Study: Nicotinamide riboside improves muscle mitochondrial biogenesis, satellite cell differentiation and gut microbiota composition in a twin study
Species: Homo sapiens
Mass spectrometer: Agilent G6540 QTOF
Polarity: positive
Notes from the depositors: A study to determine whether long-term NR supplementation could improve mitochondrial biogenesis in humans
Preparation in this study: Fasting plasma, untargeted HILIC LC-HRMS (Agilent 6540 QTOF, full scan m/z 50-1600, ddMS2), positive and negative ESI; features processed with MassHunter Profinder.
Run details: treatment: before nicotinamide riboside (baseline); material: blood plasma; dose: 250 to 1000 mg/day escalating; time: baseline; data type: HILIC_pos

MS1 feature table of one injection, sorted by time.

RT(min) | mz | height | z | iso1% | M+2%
0.51 | 810.411 | 1.1e3 | - | - | -
0.51 | 708.344 | 1.1e3 | - | - | -
0.51 | 924.443 | 6.6e2 | - | - | -
0.52 | 638.335 | 1.4e3 | - | - | -
0.52 | 710.360 | 1.4e3 | - | - | -
0.52 | 575.316 | 1.4e3 | - | - | -
0.52 | 838.407 | 1.2e3 | - | - | -
0.52 | 186.149 | 1.0e3 | - | - | -
0.52 | 176.143 | 8.2e2 | - | - | -
0.52 | 157.133 | 7.2e2 | - | - | -
0.53 | 884.447 | 1.6e3 | 1 | 49 | -
0.53 | 768.395 | 1.6e3 | - | - | -
0.53 | 840.421 | 1.5e3 | 1 | 44 | -
0.53 | 1070.537 | 1.4e3 | - | - | -
0.53 | 754.387 | 1.2e3 | - | - | -
0.53 | 896.449 | 1.1e3 | - | - | -
0.53 | 565.565 | 8.7e2 | - | - | -
0.53 | 410.203 | 7.2e2 | - | - | -
0.53 | 216.159 | 6.2e2 | - | - | -
0.53 | 141.101 | 5.2e2 | - | - | -
0.54 | 898.464 | 1.8e3 | 1 | 51 | -
0.54 | 318.134 | 1.7e3 | - | - | -
0.54 | 111.117 | 1.6e3 | - | - | -
0.54 | 691.353 | 1.6e3 | - | - | -
0.54 | 530.281 | 1.5e3 | - | - | -
0.54 | 559.275 | 1.5e3 | - | - | -
0.54 | 364.306 | 1.4e3 | - | - | -
0.54 | 475.220 | 1.4e3 | - | - | -
0.54 | 883.437 | 1.2e3 | - | - | -
0.54 | 242.175 | 1.2e3 | - | - | -
0.54 | 1200.599 | 1.1e3 | - | - | -
0.54 | 726.386 | 1.1e3 | - | - | -
0.54 | 148.112 | 1.1e3 | - | - | -
0.54 | 968.472 | 1.0e3 | - | - | -
0.54 | 678.332 | 9.5e2 | - | - | -
0.54 | 128.107 | 9.5e2 | - | - | -
0.54 | 825.415 | 9.5e2 | - | - | -
0.54 | 1026.512 | 9.0e2 | - | - | -
0.54 | 510.256 | 9.0e2 | - | - | -
0.54 | 351.327 | 7.9e2 | - | - | -
0.54 | 366.372 | 5.8e2 | - | - | -
0.54 | 1330.661 | 5.8e2 | - | - | -
0.55 | 1028.525 | 1.7e3 | 1 | 48 | -
0.55 | 599.253 | 1.4e3 | - | - | -
0.55 | 926.461 | 1.3e3 | - | - | -
0.55 | 1158.589 | 1.3e3 | - | - | -
0.55 | 1012.499 | 1.2e3 | - | - | -
0.55 | 1014.508 | 1.2e3 | 1 | 41 | -
0.55 | 1100.544 | 1.1e3 | - | - | -
0.55 | 970.485 | 1.1e3 | 1 | 80 | 39
0.55 | 630.209 | 1.0e3 | - | - | -
0.55 | 199.128 | 1.0e3 | - | - | -
0.55 | 257.223 | 9.4e2 | - | - | -
0.55 | 137.115 | 8.2e2 | - | - | -
0.55 | 171.149 | 7.5e2 | - | - | -
0.55 | 954.468 | 6.0e2 | - | - | -
0.55 | 242.222 | 5.6e2 | - | - | -
0.55 | 738.365 | 5.3e2 | - | - | -
0.55 | 262.252 | 5.3e2 | - | - | -
0.55 | 1316.644 | 4.9e2 | - | - | -
0.55 | 422.346 | 4.4e2 | - | - | -
0.56 | 1144.570 | 1.1e3 | - | - | -
0.56 | 170.118 | 1.0e3 | - | - | -
0.56 | 1056.521 | 8.8e2 | 1 | 69 | -
0.56 | 784.398 | 8.3e2 | - | - | -
0.56 | 1142.560 | 8.1e2 | 1 | 72 | -
0.56 | 615.487 | 7.0e2 | - | - | -
0.56 | 854.434 | 6.7e2 | - | - | -
0.56 | 956.469 | 6.5e2 | - | - | -
0.56 | 1274.631 | 6.3e2 | - | - | -
0.56 | 159.156 | 6.2e2 | - | - | -
0.56 | 137.071 | 5.8e2 | - | - | -
0.57 | 557.448 | 1.1e3 | - | - | -
0.57 | 319.129 | 1.1e3 | - | - | -
0.57 | 312.157 | 1.1e3 | - | - | -
0.57 | 214.253 | 8.2e2 | - | - | -
0.57 | 72.044 | 8.0e2 | - | - | -
0.57 | 356.191 | 8.0e2 | - | - | -
0.57 | 243.206 | 6.5e2 | - | - | -
0.57 | 139.050 | 6.2e2 | - | - | -
0.58 | 117.100 | 1.2e3 | - | - | -
0.58 | 372.348 | 1.0e3 | - | - | -
0.58 | 337.143 | 8.8e2 | - | - | -
0.58 | 480.213 | 6.6e2 | - | - | -
0.58 | 213.196 | 6.1e2 | - | - | -
0.58 | 216.196 | 5.4e2 | - | - | -
0.58 | 1013.510 | 5.1e2 | - | - | -
0.59 | 162.127 | 1.4e3 | - | - | -
0.59 | 532.295 | 1.4e3 | - | - | -
0.59 | 237.124 | 1.2e3 | - | - | -
0.59 | 155.117 | 9.8e2 | - | - | -
0.59 | 125.090 | 6.4e2 | - | - | -
0.59 | 648.234 | 6.3e2 | - | - | -
0.59 | 283.177 | 4.8e2 | - | - | -
0.60 | 451.425 | 1.8e3 | - | - | -
0.60 | 582.247 | 1.7e3 | - | - | -
0.60 | 331.130 | 1.0e3 | - | - | -
0.60 | 529.210 | 8.3e2 | - | - | -
0.60 | 538.538 | 5.8e2 | - | - | -
0.60 | 109.076 | 5.2e2 | - | - | -
0.61 | 182.190 | 1.9e3 | - | - | -
0.61 | 442.230 | 1.2e3 | - | - | -
0.61 | 581.240 | 9.3e2 | - | - | -
0.61 | 309.298 | 6.1e2 | - | - | -
0.61 | 195.185 | 6.1e2 | - | - | -
0.61 | 385.349 | 6.0e2 | - | - | -
0.61 | 255.209 | 4.3e2 | - | - | -
0.61 | 997.487 | 4.1e2 | - | - | -
0.62 | 402.358 | 1.8e3 | - | - | -
0.62 | 194.118 | 1.6e3 | - | - | -
0.62 | 324.135 | 1.6e3 | - | - | -
0.62 | 285.125 | 1.3e3 | - | - | -
0.62 | 282.280 | 1.1e3 | - | - | -
0.62 | 243.207 | 7.3e2 | - | - | -
0.62 | 152.070 | 5.4e2 | - | - | -
0.62 | 206.190 | 5.1e2 | - | - | -
0.62 | 208.167 | 4.5e2 | - | - | -
0.62 | 645.494 | 4.1e2 | - | - | -
0.63 | 226.159 | 1.8e3 | - | - | -
0.63 | 182.154 | 9.7e2 | - | - | -
0.63 | 316.321 | 8.7e2 | - | - | -
0.63 | 214.181 | 6.2e2 | - | - | -
0.63 | 181.171 | 4.1e2 | - | - | -
0.64 | 647.235 | 1.3e3 | - | - | -
0.64 | 903.705 | 1.2e3 | - | - | -
0.64 | 156.104 | 1.2e3 | - | - | -
0.64 | 381.338 | 7.4e2 | - | - | -
0.64 | 649.250 | 6.8e2 | - | - | -
0.64 | 237.232 | 6.8e2 | - | - | -
0.64 | 243.134 | 6.5e2 | - | - | -
0.64 | 142.097 | 3.6e2 | - | - | -
0.65 | 900.686 | 1.9e3 | - | - | -
0.65 | 169.096 | 1.7e3 | - | - | -
0.65 | 226.217 | 1.6e3 | - | - | -
0.65 | 709.284 | 1.3e3 | - | - | -
0.65 | 285.297 | 1.2e3 | - | - | -
0.65 | 351.331 | 7.9e2 | - | - | -
0.65 | 687.226 | 6.8e2 | - | - | -
0.65 | 199.182 | 4.8e2 | - | - | -
0.66 | 172.169 | 1.3e3 | - | - | -
0.66 | 156.138 | 4.2e2 | - | - | -
0.67 | 1535.165 | 1.9e3 | - | - | -
0.67 | 844.528 | 1.6e3 | - | - | -
0.68 | 454.391 | 1.6e3 | - | - | -
0.69 | 829.622 | 9.2e2 | - | - | -
0.70 | 166.063 | 1.3e3 | - | - | -
0.71 | 496.339 | 8.1e2 | - | - | -
0.72 | 1460.074 | 1.2e3 | - | - | -
0.72 | 89.060 | 8.1e2 | - | - | -
0.73 | 1368.844 | 1.9e3 | - | - | -
0.73 | 797.530 | 1.6e3 | - | - | -
0.73 | 583.255 | 1.3e3 | - | - | -
0.73 | 826.591 | 1.3e3 | - | - | -
0.73 | 738.545 | 1.1e3 | - | - | -
0.73 | 825.575 | 9.9e2 | - | - | -
0.73 | 1481.080 | 8.8e2 | - | - | -
0.73 | 817.613 | 7.5e2 | - | - | -
0.73 | 1584.139 | 5.6e2 | - | - | -
0.74 | 800.590 | 1.8e3 | - | - | -
0.74 | 600.468 | 1.2e3 | - | - | -
0.74 | 300.201 | 1.2e3 | - | - | -
0.75 | 1524.109 | 1.6e3 | 1 | 78 | -
0.75 | 206.140 | 1.5e3 | - | - | -
0.75 | 170.153 | 7.0e2 | - | - | -
0.75 | 829.557 | 5.8e2 | - | - | -
0.75 | 856.576 | 5.2e2 | - | - | -
0.75 | 200.164 | 5.2e2 | - | - | -
0.76 | 300.289 | 9.7e2 | - | - | -
0.76 | 1498.083 | 8.5e2 | 1 | 84 | -
0.76 | 157.134 | 6.3e2 | - | - | -
0.76 | 665.298 | 5.3e2 | - | - | -
0.76 | 845.530 | 4.6e2 | - | - | -
0.76 | 325.200 | 4.6e2 | - | - | -
0.76 | 710.209 | 4.3e2 | - | - | -
0.77 | 150.127 | 1.3e3 | - | - | -
0.77 | 738.509 | 9.9e2 | - | - | -
0.77 | 196.170 | 8.9e2 | - | - | -
0.77 | 199.128 | 8.5e2 | - | - | -
0.77 | 441.786 | 7.8e2 | - | - | -
0.77 | 262.251 | 6.5e2 | - | - | -
0.77 | 821.528 | 5.6e2 | - | - | -
0.78 | 515.413 | 1.7e3 | - | - | -
0.78 | 385.307 | 1.1e3 | - | - | -
0.78 | 143.117 | 1.1e3 | - | - | -
0.78 | 319.128 | 9.2e2 | - | - | -
0.78 | 846.537 | 4.6e2 | - | - | -
0.78 | 795.365 | 4.0e2 | - | - | -
0.78 | 364.143 | 3.8e2 | - | - | -
0.79 | 308.294 | 1.7e3 | - | - | -
0.79 | 798.539 | 1.6e3 | - | - | -
0.79 | 826.576 | 4.3e2 | - | - | -
0.80 | 537.535 | 1.5e3 | - | - | -
0.80 | 105.954 | 1.3e3 | - | - | -
0.80 | 498.404 | 4.2e2 | - | - | -
0.80 | 176.143 | 3.6e2 | - | - | -
0.81 | 532.440 | 1.8e3 | 1 | 42 | -
0.81 | 332.261 | 1.2e3 | - | - | -
0.81 | 333.300 | 7.9e2 | - | - | -
0.81 | 154.122 | 5.8e2 | - | - | -
0.82 | 322.285 | 8.2e2 | - | - | -
0.82 | 127.086 | 6.9e2 | - | - | -
0.82 | 372.270 | 6.1e2 | - | - | -
0.82 | 125.089 | 5.2e2 | - | - | -
0.83 | 386.290 | 1.3e3 | - | - | -
0.83 | 164.073 | 1.1e3 | - | - | -
0.83 | 58.065 | 8.3e2 | - | - | -
0.83 | 257.175 | 8.1e2 | - | - | -
0.83 | 229.198 | 7.4e2 | - | - | -
0.83 | 516.415 | 6.2e2 | - | - | -
0.83 | 146.059 | 5.7e2 | - | - | -
0.83 | 283.175 | 5.0e2 | - | - | -
0.83 | 470.388 | 4.2e2 | - | - | -
0.84 | 391.342 | 7.2e2 | - | - | -
0.84 | 171.150 | 6.4e2 | - | - | -
0.84 | 109.076 | 6.4e2 | - | - | -
0.84 | 210.160 | 6.1e2 | - | - | -
0.84 | 309.297 | 6.1e2 | - | - | -
0.84 | 145.986 | 5.7e2 | - | - | -
0.84 | 703.537 | 5.0e2 | - | - | -
0.84 | 182.154 | 4.9e2 | - | - | -
0.84 | 213.196 | 4.8e2 | - | - | -
0.84 | 157.170 | 4.5e2 | - | - | -
0.84 | 252.207 | 4.4e2 | - | - | -
0.84 | 172.097 | 3.8e2 | - | - | -
0.85 | 312.326 | 1.1e3 | - | - | -
0.85 | 282.280 | 9.1e2 | - | - | -
0.85 | 240.148 | 7.7e2 | - | - | -
0.85 | 378.326 | 7.4e2 | - | - | -
0.85 | 123.098 | 7.3e2 | - | - | -
0.86 | 172.133 | 1.9e3 | - | - | -
0.86 | 223.117 | 1.9e3 | - | - | -
0.86 | 664.457 | 1.4e3 | - | - | -
0.86 | 226.179 | 1.1e3 | - | - | -
0.86 | 193.143 | 8.5e2 | - | - | -
0.86 | 181.134 | 8.2e2 | - | - | -
0.86 | 172.170 | 5.3e2 | - | - | -
0.86 | 224.126 | 5.0e2 | - | - | -
0.86 | 155.117 | 4.5e2 | - | - | -
0.87 | 116.070 | 1.5e3 | - | - | -
0.87 | 384.347 | 1.4e3 | - | - | -
0.87 | 138.091 | 1.4e3 | - | - | -
0.87 | 1358.827 | 1.1e3 | 1 | 87 | 77
0.87 | 466.354 | 8.8e2 | - | - | -
0.87 | 557.444 | 8.6e2 | - | - | -
0.87 | 234.223 | 8.0e2 | - | - | -
0.87 | 585.472 | 4.4e2 | - | - | -
0.87 | 462.323 | 4.3e2 | - | - | -
0.87 | 470.380 | 4.3e2 | - | - | -
0.87 | 280.238 | 4.2e2 | - | - | -
0.88 | 775.575 | 1.6e3 | - | - | -
0.88 | 444.368 | 1.4e3 | - | - | -
0.88 | 358.260 | 1.2e3 | - | - | -
0.88 | 102.091 | 1.1e3 | - | - | -
0.88 | 584.263 | 1.1e3 | - | - | -
0.88 | 453.398 | 8.9e2 | - | - | -
0.88 | 137.115 | 8.9e2 | - | - | -
0.88 | 168.124 | 8.0e2 | - | - | -
0.88 | 458.346 | 7.7e2 | - | - | -
0.88 | 600.255 | 7.1e2 | - | - | -
0.88 | 351.330 | 7.1e2 | - | - | -
0.88 | 440.381 | 6.6e2 | - | - | -
0.88 | 243.208 | 6.3e2 | - | - | -
0.88 | 159.157 | 6.2e2 | - | - | -
0.88 | 199.180 | 5.0e2 | - | - | -
0.88 | 90.935 | 4.3e2 | - | - | -
0.88 | 464.336 | 3.9e2 | - | - | -
0.89 | 304.229 | 1.8e3 | - | - | -
0.89 | 615.487 | 7.8e2 | - | - | -
0.89 | 239.147 | 7.0e2 | - | - | -
0.89 | 115.091 | 5.3e2 | - | - | -
0.89 | 346.131 | 5.2e2 | - | - | -
0.89 | 245.195 | 4.7e2 | - | - | -
0.89 | 337.319 | 4.7e2 | - | - | -
0.89 | 290.285 | 4.2e2 | - | - | -
0.89 | 410.348 | 4.1e2 | - | - | -
0.91 | 192.139 | 1.8e3 | - | - | -
0.91 | 96.044 | 1.8e3 | - | - | -
0.91 | 755.360 | 1.2e3 | - | - | -
0.91 | 287.236 | 6.8e2 | - | - | -
0.91 | 833.593 | 6.5e2 | - | - | -
0.91 | 171.150 | 4.5e2 | - | - | -
0.92 | 805.619 | 1.7e3 | - | - | -
0.92 | 139.123 | 1.6e3 | - | - | -
0.92 | 337.143 | 9.3e2 | - | - | -
0.92 | 319.285 | 5.0e2 | - | - | -
0.92 | 385.350 | 5.0e2 | - | - | -
0.92 | 297.241 | 4.8e2 | - | - | -
0.92 | 665.461 | 3.8e2 | - | - | -
0.92 | 234.096 | 3.7e2 | - | - | -
0.93 | 371.327 | 1.6e3 | - | - | -
0.93 | 213.124 | 1.5e3 | - | - | -
0.93 | 301.119 | 1.4e3 | - | - | -
0.93 | 448.306 | 1.0e3 | - | - | -
0.93 | 803.605 | 8.5e2 | 1 | 75 | -
0.93 | 364.142 | 7.7e2 | - | - | -
0.93 | 849.623 | 6.0e2 | - | - | -
0.93 | 738.355 | 5.5e2 | - | - | -
0.93 | 835.665 | 4.5e2 | - | - | -
0.94 | 771.635 | 1.3e3 | - | - | -
0.94 | 466.246 | 1.3e3 | - | - | -
0.94 | 285.298 | 1.1e3 | - | - | -
0.94 | 777.591 | 9.1e2 | - | - | -
0.94 | 746.563 | 6.8e2 | - | - | -
0.94 | 565.566 | 6.3e2 | - | - | -
0.94 | 145.097 | 6.2e2 | - | - | -
0.94 | 456.337 | 5.2e2 | - | - | -
0.94 | 819.623 | 4.9e2 | - | - | -
0.94 | 149.023 | 4.1e2 | - | - | -
0.94 | 251.184 | 3.8e2 | - | - | -
0.95 | 781.618 | 1.6e3 | - | - | -
0.95 | 311.314 | 1.3e3 | - | - | -
0.95 | 166.122 | 9.0e2 | - | - | -
0.95 | 162.127 | 7.2e2 | - | - | -
0.95 | 490.229 | 6.5e2 | - | - | -
0.95 | 59.060 | 6.3e2 | - | - | -
0.95 | 827.667 | 6.3e2 | - | - | -
0.95 | 825.683 | 5.6e2 | - | - | -
0.95 | 272.232 | 5.3e2 | - | - | -
0.95 | 325.201 | 5.1e2 | - | - | -
0.95 | 773.645 | 5.0e2 | - | - | -
0.95 | 142.095 | 4.8e2 | - | - | -
0.95 | 111.055 | 4.1e2 | - | - | -
0.96 | 779.604 | 1.3e3 | - | - | -
0.96 | 428.337 | 9.7e2 | - | - | -
0.96 | 266.222 | 8.2e2 | - | - | -
0.96 | 157.135 | 7.7e2 | - | - | -
0.96 | 496.168 | 4.8e2 | - | - | -
0.96 | 358.093 | 4.7e2 | - | - | -
0.96 | 672.526 | 4.4e2 | - | - | -
0.96 | 665.245 | 4.2e2 | - | - | -
0.96 | 141.102 | 4.1e2 | - | - | -
0.97 | 743.603 | 1.1e3 | - | - | -
0.97 | 745.619 | 9.8e2 | - | - | -
0.97 | 199.128 | 8.7e2 | - | - | -
0.97 | 167.056 | 5.1e2 | - | - | -
0.97 | 924.015 | 4.6e2 | - | - | -
0.97 | 306.278 | 4.0e2 | - | - | -
0.98 | 451.166 | 1.1e3 | - | - | -
0.98 | 753.588 | 1.1e3 | 1 | 46 | -
0.98 | 243.134 | 8.5e2 | - | - | -
0.98 | 340.351 | 7.8e2 | - | - | -
0.98 | 381.340 | 5.8e2 | - | - | -
0.98 | 538.539 | 5.7e2 | - | - | -
0.98 | 710.205 | 5.3e2 | - | - | -
0.98 | 298.185 | 4.7e2 | - | - | -
0.98 | 139.050 | 4.6e2 | - | - | -
0.99 | 244.191 | 1.8e3 | - | - | -
0.99 | 751.572 | 1.5e3 | - | - | -
0.99 | 678.563 | 1.1e3 | - | - | -
0.99 | 241.095 | 9.6e2 | - | - | -
0.99 | 122.081 | 7.3e2 | - | - | -
0.99 | 746.607 | 7.1e2 | - | - | -
0.99 | 347.313 | 5.2e2 | - | - | -
0.99 | 123.097 | 4.9e2 | - | - | -
0.99 | 365.345 | 4.7e2 | - | - | -
0.99 | 408.333 | 3.9e2 | - | - | -
1.00 | 336.318 | 1.4e3 | - | - | -
1.00 | 812.614 | 8.6e2 | - | - | -
1.00 | 422.346 | 5.9e2 | - | - | -
1.00 | 372.274 | 5.6e2 | - | - | -
1.00 | 283.175 | 5.3e2 | - | - | -
1.00 | 181.169 | 4.6e2 | - | - | -
1.00 | 542.423 | 4.0e2 | - | - | -
1.01 | 226.160 | 1.4e3 | - | - | -
1.01 | 331.238 | 1.1e3 | - | - | -
1.01 | 116.071 | 1.0e3 | - | - | -
1.01 | 410.291 | 8.9e2 | - | - | -
1.01 | 173.165 | 5.3e2 | - | - | -
1.01 | 206.190 | 3.9e2 | - | - | -
1.01 | 528.433 | 3.9e2 | - | - | -
1.02 | 100.112 | 6.8e2 | - | - | -
1.02 | 601.470 | 6.4e2 | - | - | -
1.02 | 223.217 | 6.2e2 | - | - | -
1.02 | 372.351 | 4.5e2 | - | - | -
1.02 | 342.269 | 4.3e2 | - | - | -
1.02 | 170.130 | 3.7e2 | - | - | -
1.03 | 723.540 | 1.6e3 | 1 | 44 | -
1.03 | 114.055 | 1.0e3 | - | - | -
1.03 | 1461.138 | 5.8e2 | 1 | 80 | -
1.03 | 585.475 | 5.2e2 | - | - | -
1.03 | 1433.154 | 4.8e2 | - | - | -
1.03 | 830.435 | 4.6e2 | - | - | -
1.03 | 714.558 | 3.7e2 | - | - | -
1.04 | 699.543 | 1.8e3 | - | - | -
1.04 | 384.277 | 1.4e3 | 1 | 31 | -
1.04 | 739.515 | 1.3e3 | 1 | 42 | -
1.04 | 274.202 | 1.2e3 | - | - | -
1.04 | 1402.111 | 8.4e2 | - | - | -
1.04 | 398.374 | 8.0e2 | - | - | -
1.04 | 779.536 | 6.6e2 | - | - | -
1.04 | 573.851 | 5.3e2 | - | - | -
1.04 | 590.451 | 4.5e2 | - | - | -
1.04 | 793.464 | 4.1e2 | 1 | 81 | -
1.05 | 394.208 | 9.6e2 | - | - | -
1.05 | 802.489 | 6.9e2 | - | - | -
1.05 | 828.436 | 6.4e2 | - | - | -
1.05 | 829.676 | 4.2e2 | - | - | -
1.05 | 153.138 | 4.2e2 | - | - | -
1.05 | 826.426 | 3.8e2 | - | - | -
1.06 | 102.065 | 7.6e2 | - | - | -
